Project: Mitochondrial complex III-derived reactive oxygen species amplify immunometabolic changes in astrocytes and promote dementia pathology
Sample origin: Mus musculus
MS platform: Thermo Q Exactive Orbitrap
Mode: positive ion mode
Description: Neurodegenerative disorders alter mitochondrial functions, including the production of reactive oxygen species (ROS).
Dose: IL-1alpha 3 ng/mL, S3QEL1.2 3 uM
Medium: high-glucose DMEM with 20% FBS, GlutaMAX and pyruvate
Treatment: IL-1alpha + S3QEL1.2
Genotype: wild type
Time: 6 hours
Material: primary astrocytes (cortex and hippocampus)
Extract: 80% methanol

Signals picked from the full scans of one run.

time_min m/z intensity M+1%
7.35 153.090 9.7e4 -
7.35 349.176 8.9e4 -
7.35 498.250 5.1e4 -
7.35 257.123 4.6e4 -
7.35 252.048 3.4e4 -
7.35 82.065 3.1e4 -
7.35 123.092 3.1e4 -
7.35 744.380 3.0e4 -
7.37 178.053 4.5e4 -
7.37 144.138 2.9e4 -
7.39 117.113 1.8e5 -
7.39 407.223 1.6e5 28
7.39 258.068 5.7e4 -
7.39 489.214 3.5e4 -
7.39 80.948 3.4e4 -
7.39 186.038 3.1e4 -
7.39 258.119 3.1e4 -
7.39 295.072 2.8e4 -
7.41 84.081 1.5e5 -
7.41 130.050 1.3e5 -
7.41 317.155 6.6e4 -
7.41 449.159 6.0e4 38
7.41 276.128 4.8e4 -
7.41 374.105 3.5e4 -
7.43 171.076 4.1e5 9
7.43 146.081 3.3e5 6
7.43 378.085 7.6e4 42
7.43 429.205 6.3e4 -
7.43 336.150 3.3e4 -
7.43 206.040 3.2e4 -
7.43 418.140 2.8e4 -
7.43 440.122 2.8e4 -
7.45 168.063 1.1e5 -
7.45 160.108 9.5e4 -
7.45 358.132 6.4e4 -
7.45 416.212 6.4e4 -
7.45 165.044 4.9e4 -
7.45 298.111 4.2e4 -
7.45 400.080 3.8e4 -
7.45 244.066 2.8e4 -
7.48 138.055 1.9e5 11
7.48 246.082 1.3e5 -
7.48 207.053 7.9e4 -
7.48 206.056 7.5e4 -
7.48 243.011 4.4e4 -
7.48 144.927 4.1e4 -
7.48 164.056 3.9e4 -
7.48 396.087 2.7e4 -
7.50 178.086 2.8e5 8
7.50 227.037 2.2e5 15
7.50 128.953 2.0e5 -
7.50 356.032 3.5e4 -
7.50 460.088 3.1e4 -
7.54 104.992 1.6e5 -
7.54 329.006 1.1e5 17
7.56 247.004 3.4e5 14
7.56 306.028 7.2e4 -
7.56 207.028 6.6e4 -
7.56 348.038 6.4e4 -
7.56 208.081 6.0e4 -
7.56 349.124 3.8e4 -
7.56 267.031 3.3e4 -
7.56 154.049 2.8e4 -
7.58 199.041 3.4e4 -
7.60 90.091 2.7e5 -
7.60 328.138 1.9e5 -
7.60 205.086 6.0e4 -
7.60 225.020 5.0e4 -
7.60 350.018 4.4e4 -
7.60 225.038 4.3e4 -
7.63 309.069 1.7e5 21
7.63 391.072 8.5e4 -
7.63 222.055 8.2e4 -
7.63 245.160 7.6e4 -
7.63 350.120 6.8e4 -
7.63 150.051 6.6e4 -
7.63 288.030 3.8e4 -
7.63 451.081 3.8e4 -
7.63 325.043 3.2e4 -
7.65 287.087 3.3e5 19
7.65 170.117 1.4e5 -
7.65 118.065 1.3e5 -
7.65 350.096 9.3e4 34
7.65 453.137 3.7e4 -
7.67 328.114 1.8e5 29
7.67 118.082 6.2e4 -
7.67 331.064 4.1e4 -
7.69 146.060 3.0e5 -
7.69 159.091 1.4e5 -
7.69 194.084 1.0e5 -
7.69 302.145 1.0e5 -
7.69 132.081 8.3e4 -
7.69 206.094 6.0e4 -
7.69 130.065 5.5e4 -
7.69 480.102 5.5e4 -
7.69 265.034 4.5e4 -
7.69 491.177 4.1e4 -
7.69 602.188 3.2e4 -
7.71 249.061 3.8e5 12
7.71 210.100 3.2e5 -
